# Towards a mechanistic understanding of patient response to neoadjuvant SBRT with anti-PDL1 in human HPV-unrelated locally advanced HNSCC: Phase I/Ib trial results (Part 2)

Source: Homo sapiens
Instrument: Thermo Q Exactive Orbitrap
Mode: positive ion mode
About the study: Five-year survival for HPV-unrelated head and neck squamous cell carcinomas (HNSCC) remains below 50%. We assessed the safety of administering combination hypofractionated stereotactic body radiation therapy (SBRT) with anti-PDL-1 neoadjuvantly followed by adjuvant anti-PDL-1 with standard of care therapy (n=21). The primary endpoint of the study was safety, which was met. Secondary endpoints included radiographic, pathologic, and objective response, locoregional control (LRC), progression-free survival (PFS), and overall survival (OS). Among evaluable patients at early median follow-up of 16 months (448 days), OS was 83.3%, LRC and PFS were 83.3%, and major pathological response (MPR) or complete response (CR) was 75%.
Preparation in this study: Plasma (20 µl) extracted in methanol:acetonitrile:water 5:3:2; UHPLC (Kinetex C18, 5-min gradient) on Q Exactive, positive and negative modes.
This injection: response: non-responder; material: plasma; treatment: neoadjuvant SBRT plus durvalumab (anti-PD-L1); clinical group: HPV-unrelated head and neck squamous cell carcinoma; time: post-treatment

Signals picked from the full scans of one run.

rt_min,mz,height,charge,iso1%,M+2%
1.40,122.096,2.0e4,-,-,-
1.40,185.153,1.9e4,-,-,-
1.41,117.970,7.0e4,-,-,-
1.41,120.024,1.9e5,-,-,-
1.41,162.998,1.8e5,-,-,-
1.41,116.972,8.6e4,-,-,-
1.41,194.975,6.3e4,-,-,-
1.41,182.947,4.3e4,-,-,-
1.41,142.967,3.1e4,-,-,-
1.41,191.956,2.9e4,-,-,-
1.41,145.097,2.0e4,-,-,-
1.41,110.060,1.7e4,-,-,-
1.42,131.974,1.3e5,-,-,-
1.42,140.982,6.1e4,-,-,-
1.42,236.074,4.8e4,-,-,-
1.42,163.965,3.8e4,-,-,-
1.42,211.136,3.1e4,-,-,-
1.42,166.004,2.0e4,-,-,-
1.42,247.128,2.0e4,-,-,-
1.42,112.075,1.7e4,-,-,-
1.42,123.117,1.7e4,-,-,-
1.42,171.993,3.1e5,-,-,-
1.42,148.018,1.3e5,-,-,-
1.42,171.034,1.0e5,-,-,-
1.42,112.520,5.8e4,-,-,-
1.42,162.002,1.9e4,-,-,-
1.43,130.008,2.4e5,-,-,-
1.43,162.967,2.2e5,-,-,-
1.43,159.969,1.5e5,-,-,-
1.43,134.972,1.4e5,-,-,-
1.43,143.997,8.8e4,-,-,-
1.43,148.977,8.0e4,-,-,-
1.43,167.977,7.4e4,-,-,-
1.43,141.979,6.4e4,-,-,-
1.43,156.966,3.7e4,-,-,-
1.43,109.101,3.5e4,-,-,-
1.43,181.993,3.1e4,-,-,-
1.43,161.003,2.0e4,-,-,-
1.44,190.993,1.3e5,-,-,-
1.44,103.050,1.2e5,-,-,-
1.44,138.986,1.1e5,-,-,-
1.44,130.966,1.1e5,-,-,-
1.44,122.547,1.1e5,-,-,-
1.44,176.972,8.0e4,-,-,-
1.44,140.962,3.8e4,-,-,-
1.44,86.084,3.2e4,-,-,-
1.44,94.545,2.9e4,-,-,-
1.44,132.035,2.7e4,-,-,-
1.44,250.147,2.1e4,-,-,-
1.44,84.960,2.0e4,-,-,-
1.44,278.195,2.0e4,-,-,-
1.44,111.044,2.0e4,-,-,-
1.44,201.972,1.9e4,-,-,-
1.44,217.107,1.1e5,-,-,-
1.44,224.988,3.1e4,-,-,-
1.44,146.081,3.0e4,-,-,-
1.44,303.921,2.8e4,-,-,-
1.44,220.051,2.8e4,-,-,-
1.44,157.097,2.3e4,-,-,-
1.44,227.200,2.1e4,-,-,-
1.44,213.185,2.1e4,-,-,-
1.44,207.985,2.1e4,-,-,-
1.44,156.102,2.1e4,-,-,-
1.45,138.480,1.9e4,-,-,-
1.46,99.014,4.4e4,-,-,-
1.46,211.131,2.0e4,-,-,-
1.46,159.113,3.3e4,-,-,-
1.48,99.014,5.4e4,-,-,-
1.48,135.117,2.0e4,-,-,-
1.48,209.153,1.8e4,-,-,-
1.49,83.037,2.6e4,-,-,-
1.49,91.054,2.2e4,-,-,-
1.49,89.107,2.0e4,-,-,-
1.50,182.029,2.7e5,-,-,-
1.50,210.024,1.2e5,-,-,-
1.50,99.014,3.8e4,-,-,-
1.50,111.968,3.7e4,-,-,-
1.50,131.049,2.7e4,-,-,-
1.50,205.045,2.4e4,-,-,-
1.50,195.138,2.0e4,-,-,-
1.50,123.117,1.8e4,-,-,-
1.51,209.092,1.2e5,-,-,-
1.51,103.054,4.5e4,-,-,-
1.51,192.065,3.5e4,-,-,-
1.51,173.081,2.9e4,-,-,-
1.51,226.072,2.7e4,-,-,-
1.51,180.034,2.7e4,-,-,-
1.51,101.096,2.6e4,-,-,-
1.51,201.976,2.4e4,-,-,-
1.51,171.138,2.0e4,-,-,-
1.51,183.029,2.0e4,-,-,-
1.51,121.028,1.9e4,-,-,-
1.51,83.049,1.6e4,-,-,-
1.51,234.133,1.6e4,-,-,-
1.51,149.060,5.2e4,-,-,-
1.51,118.065,3.6e4,-,-,-
1.51,144.081,2.8e4,-,-,-
1.51,207.985,1.8e4,-,-,-
1.52,116.966,2.7e4,-,-,-
1.52,184.026,2.2e4,-,-,-
1.52,278.196,1.9e4,-,-,-
1.53,95.085,4.5e4,-,-,-
1.53,135.080,1.8e4,-,-,-
1.53,77.999,2.1e4,-,-,-
1.54,201.972,2.2e4,-,-,-
1.54,250.075,3.0e4,-,-,-
1.55,117.102,6.0e4,-,-,-
1.55,99.014,4.2e4,-,-,-
1.55,101.012,2.6e4,-,-,-
1.55,254.067,2.4e4,-,-,-
1.55,145.097,1.8e4,-,-,-
1.55,140.011,1.7e4,-,-,-
1.56,141.102,3.9e4,-,-,-
1.56,224.076,2.9e5,-,-,-
1.56,252.071,2.5e5,-,-,-
1.56,144.138,7.0e4,-,-,-
1.56,229.055,3.6e4,-,-,-
1.56,222.080,3.4e4,-,-,-
1.56,223.079,3.2e4,-,-,-
1.56,234.170,2.3e4,-,-,-
1.56,199.999,1.9e4,-,-,-
1.56,111.080,1.7e4,-,-,-
1.57,148.097,6.0e4,-,-,-
1.57,127.123,5.1e4,-,-,-
1.57,92.071,3.9e4,-,-,-
1.57,160.133,3.6e4,-,-,-
1.57,250.147,2.6e4,-,-,-
1.57,157.097,1.8e4,-,-,-
1.58,104.107,2.9e5,-,-,-
1.58,79.021,2.8e5,-,-,-
1.58,200.972,2.7e5,-,-,-
1.58,324.217,1.7e5,-,-,-
1.58,130.086,1.6e5,-,-,-
1.58,125.107,1.6e5,-,-,-
1.58,177.952,1.4e5,-,-,-
1.58,132.957,8.4e4,-,-,-
1.58,143.118,8.1e4,-,-,-
1.58,145.134,7.7e4,-,-,-
1.58,189.959,7.5e4,-,-,-
1.58,162.149,5.9e4,-,-,-
1.58,120.102,4.8e4,-,-,-
1.58,139.087,3.6e4,-,-,-
1.58,157.086,3.4e4,-,-,-
1.58,99.092,2.4e4,-,-,-
1.58,80.948,2.3e4,-,-,-
1.58,195.138,2.2e4,-,-,-
1.58,91.050,2.2e4,-,-,-
1.58,96.961,1.8e4,-,-,-
1.58,112.520,6.6e4,-,-,-
1.58,127.073,3.1e4,-,-,-
1.58,130.123,2.8e4,-,-,-
1.58,110.060,2.3e4,-,-,-
1.58,403.967,2.1e4,-,-,-
1.58,147.113,2.1e4,-,-,-
1.58,160.097,2.1e4,-,-,-
1.58,281.922,2.1e4,-,-,-
1.58,115.095,2.0e4,-,-,-
1.58,134.081,1.8e4,-,-,-
1.58,154.936,1.7e4,-,-,-
1.58,223.096,1.6e4,-,-,-
1.59,122.547,7.2e4,-,-,-
1.59,181.033,2.9e4,-,-,-
1.59,176.128,2.8e4,-,-,-
1.60,162.112,2.7e4,-,-,-
1.60,140.068,2.2e4,-,-,-
1.60,173.081,2.2e4,-,-,-
1.60,115.039,2.1e4,-,-,-
1.60,631.803,1.9e4,-,-,-
1.60,251.074,2.7e4,-,-,-
1.60,119.957,1.7e4,-,-,-
1.60,271.226,1.6e4,-,-,-
1.61,101.079,8.3e4,-,-,-
1.61,165.091,1.9e4,-,-,-
1.61,185.153,1.8e4,-,-,-
1.61,114.965,1.6e4,-,-,-
1.62,193.989,1.9e4,-,-,-
1.64,139.112,2.5e4,-,-,-
1.65,129.054,2.5e4,-,-,-
1.67,242.982,1.6e5,-,-,-
1.67,224.128,6.4e4,-,-,-
1.67,291.950,3.5e4,-,-,-
1.67,310.021,3.0e4,-,-,-
1.67,132.035,2.5e4,-,-,-
1.67,139.050,2.3e4,-,-,-
1.67,638.099,2.2e4,-,-,-
1.67,303.921,2.0e4,-,-,-
1.67,175.024,2.0e4,-,-,-
1.67,332.977,2.0e4,-,-,-
1.67,173.117,1.9e4,-,-,-
1.67,331.053,1.9e4,-,-,-
1.67,237.221,1.5e4,-,-,-
1.67,312.020,1.5e4,-,-,-
1.68,140.011,2.9e4,-,-,-
1.68,209.153,2.4e4,-,-,-
1.68,86.087,1.7e4,-,-,-
1.68,149.953,1.6e4,-,-,-
1.68,94.545,2.0e4,-,-,-
1.69,125.071,1.0e5,-,-,-
1.69,241.216,2.3e4,-,-,-
1.69,110.060,1.9e4,-,-,-
1.70,186.956,2.0e5,-,-,-
1.70,111.984,1.7e5,-,-,-
1.70,88.112,1.5e5,-,-,-
1.70,247.166,1.4e5,-,-,-
1.70,151.096,1.3e5,-,-,-
1.70,129.102,1.3e5,-,-,-
1.70,69.045,9.3e4,-,-,-
1.70,227.982,8.5e4,-,-,-
1.70,208.190,6.9e4,-,-,-
1.70,116.143,4.5e4,-,-,-
1.70,127.967,4.3e4,-,-,-
1.70,127.075,4.0e4,-,-,-
1.70,222.112,3.5e4,-,-,-
1.70,168.123,3.1e4,-,-,-
1.70,171.138,2.2e4,-,-,-
1.70,185.153,2.0e4,-,-,-
1.70,96.961,1.7e4,-,-,-
1.70,158.972,1.5e4,-,-,-
1.70,122.096,3.0e5,-,-,-
1.70,208.133,7.4e4,-,-,-
1.70,166.097,5.9e4,-,-,-
1.70,196.154,3.3e4,-,-,-
1.70,102.535,3.2e4,-,-,-
1.71,100.510,3.2e5,-,-,-
1.71,195.123,2.9e5,-,-,-
1.71,189.979,2.4e5,-,-,-
1.71,192.138,1.5e5,-,-,-
1.71,213.098,7.0e4,-,-,-
1.71,391.283,6.3e4,-,-,-
1.71,240.180,4.9e4,-,-,-
1.71,389.988,4.9e4,-,-,-
1.71,85.028,3.4e4,-,-,-
1.72,141.994,2.2e5,-,-,-
1.72,219.043,1.5e5,-,-,-
1.72,304.175,8.9e4,-,-,-
1.72,659.834,8.6e4,-,-,-
1.72,197.066,6.5e4,-,-,-
1.72,356.009,6.2e4,-,-,-
1.72,157.994,5.4e4,-,-,-
1.72,175.012,2.8e4,-,-,-
1.72,135.117,2.7e4,-,-,-
1.72,97.065,2.7e4,-,-,-
1.73,126.091,3.1e5,-,-,-
1.73,150.128,2.4e5,-,-,-
1.73,117.959,1.5e5,-,-,-
1.73,307.258,1.0e5,-,-,-
1.73,165.031,8.2e4,-,-,-
1.73,99.014,4.8e4,-,-,-
1.73,95.044,4.8e4,-,-,-
1.73,168.998,4.0e4,-,-,-
1.73,325.220,3.9e4,-,-,-
1.73,155.974,3.3e4,-,-,-
1.73,130.065,3.1e5,-,-,-
1.73,137.987,2.9e5,-,-,-
1.73,206.095,2.6e5,-,-,-
1.73,143.073,2.1e5,-,-,-
1.73,169.977,1.6e5,-,-,-
1.73,307.022,1.6e5,-,-,-
1.73,121.028,1.4e5,-,-,-
1.73,308.019,1.3e5,-,-,-
1.73,117.057,1.2e5,-,-,-
1.73,115.054,9.8e4,-,-,-
1.73,550.098,9.4e4,-,-,-
1.73,180.159,8.9e4,-,-,-
1.73,220.133,7.9e4,-,-,-
1.73,112.967,7.0e4,-,-,-
1.73,228.007,6.2e4,-,-,-
1.73,301.140,5.9e4,-,-,-
1.73,79.498,5.1e4,-,-,-
1.73,183.989,5.1e4,-,-,-
1.73,165.091,3.5e4,-,-,-
1.73,219.019,3.4e4,-,-,-
1.73,100.957,3.1e4,-,-,-
1.74,201.008,3.1e5,-,-,-
1.74,300.201,2.8e5,-,-,-
1.74,195.113,2.6e5,-,-,-
1.74,179.118,2.5e5,-,-,-
1.74,295.129,2.3e5,-,-,-
1.74,281.112,8.4e4,-,-,-
1.74,182.962,7.2e4,-,-,-
1.74,178.949,6.7e4,-,-,-
1.74,397.071,6.7e4,-,-,-
1.74,166.991,6.2e4,-,-,-
1.74,113.060,6.1e4,-,-,-
1.74,149.988,5.5e4,-,-,-
1.74,151.112,5.1e4,-,-,-
1.74,203.994,4.8e4,-,-,-
1.74,183.101,3.8e4,-,-,-
1.74,156.981,3.2e4,-,-,-
1.74,158.118,2.2e5,-,-,-
1.74,390.139,1.8e5,-,-,-
1.74,196.060,1.1e5,-,-,-
1.74,211.057,9.8e4,-,-,-
1.74,98.961,8.4e4,-,-,-
1.74,188.978,6.8e4,-,-,-
1.74,81.520,5.9e4,-,-,-
1.74,115.075,5.6e4,-,-,-
1.74,125.096,4.8e4,-,-,-
1.74,164.067,4.6e4,-,-,-
1.74,97.969,3.2e4,-,-,-
1.75,388.253,2.9e5,-,-,-
1.75,263.139,1.8e5,-,-,-
1.75,242.034,1.7e5,-,-,-
1.75,100.513,1.2e5,-,-,-
1.75,150.996,1.0e5,-,-,-
1.75,143.107,8.9e4,-,-,-
1.75,155.994,6.3e4,-,-,-
1.75,169.086,5.9e4,-,-,-
1.75,129.055,5.1e4,-,-,-
1.75,130.159,1.6e5,-,-,-
1.75,89.060,1.2e5,-,-,-
1.75,190.050,9.4e4,-,-,-
1.75,167.107,8.0e4,-,-,-
1.75,153.091,7.5e4,-,-,-
1.75,219.976,5.4e4,-,-,-
1.76,942.851,3.0e5,-,-,-
1.76,135.101,2.1e5,-,-,-
1.76,340.259,3.4e5,-,-,-
1.76,663.957,3.1e5,-,-,-
1.76,664.158,3.0e5,-,-,-
1.76,737.507,2.8e5,3,126,-
1.76,190.089,2.6e5,-,-,-
1.76,85.078,2.1e5,-,-,-
1.76,111.039,1.1e5,-,-,-
1.76,176.143,1.0e5,-,-,-
1.77,453.343,2.6e5,-,-,-
1.77,130.050,2.0e5,-,-,-
1.77,304.211,1.9e5,-,-,-
1.77,197.128,1.7e5,-,-,-
1.77,947.935,1.1e5,-,-,-
1.78,878.550,1.4e5,-,-,-
1.78,803.333,1.4e5,-,-,-
1.78,759.937,1.2e5,-,-,-
1.78,189.148,1.2e5,-,-,-
1.78,171.138,2.3e5,-,-,-
1.79,966.384,2.7e5,-,-,-
1.79,185.165,2.0e5,-,-,-
1.79,966.609,1.8e5,-,-,-
1.79,966.498,3.2e5,-,-,-
1.79,314.141,1.9e5,-,-,-
1.79,112.519,1.6e5,-,-,-
1.79,213.141,1.4e5,-,-,-
1.79,567.114,1.3e5,-,-,-
1.79,558.119,1.2e5,-,-,-
1.79,202.047,1.2e5,-,-,-
1.79,575.146,9.8e4,-,-,-
1.79,213.147,7.7e4,-,-,-
1.80,257.167,1.8e5,-,-,-
1.80,152.071,1.1e5,-,-,-
1.80,116.524,7.3e4,-,-,-
1.80,204.105,1.3e5,-,-,-
1.80,97.991,5.5e4,-,-,-
1.81,183.101,5.9e4,-,-,-
1.81,337.014,4.7e4,-,-,-
1.81,239.091,3.2e5,-,-,-
1.81,344.206,2.8e5,-,-,-
1.81,135.080,2.3e5,-,-,-
1.81,165.076,2.3e5,-,-,-
1.81,332.243,2.0e5,-,-,-
1.81,328.082,2.0e5,-,-,-
1.81,321.130,2.0e5,-,-,-
1.81,139.018,1.9e5,-,-,-
1.81,93.037,1.5e5,-,-,-
1.81,514.264,1.4e5,-,-,-
1.81,183.020,1.3e5,-,-,-
1.81,300.216,1.1e5,-,-,-
1.81,169.122,1.1e5,-,-,-
1.81,116.070,9.2e4,-,-,-
1.81,171.034,7.5e4,-,-,-
1.81,158.992,7.4e4,-,-,-
1.81,122.547,7.3e4,-,-,-
1.81,73.065,6.5e4,-,-,-
1.81,195.123,6.0e4,-,-,-
1.81,168.999,5.9e4,-,-,-
1.81,86.087,5.6e4,-,-,-
1.81,137.096,5.5e4,-,-,-
1.81,123.117,5.3e4,-,-,-
1.81,104.070,5.1e4,-,-,-
1.81,224.988,4.8e4,-,-,-
1.81,141.091,4.7e4,-,-,-
1.82,226.012,3.1e5,-,-,-
1.82,172.133,2.4e5,-,-,-
1.82,227.010,1.9e5,-,-,-
1.82,103.050,8.0e4,-,-,-
1.82,108.023,7.6e4,-,-,-
1.82,178.949,7.5e4,-,-,-
1.82,548.233,7.3e4,-,-,-
1.82,209.201,7.2e4,-,-,-
1.82,98.096,6.8e4,-,-,-
1.82,155.107,6.6e4,-,-,-
1.82,188.978,6.3e4,-,-,-
1.82,165.031,5.0e4,-,-,-
1.82,123.055,5.0e4,-,-,-
1.82,97.065,4.2e4,-,-,-
1.82,349.007,4.1e4,-,-,-
1.83,388.196,3.0e5,-,-,-
1.83,312.216,2.5e5,-,-,-
1.83,110.522,1.6e5,-,-,-
1.83,181.988,1.6e5,-,-,-
1.83,334.295,1.6e5,-,-,-
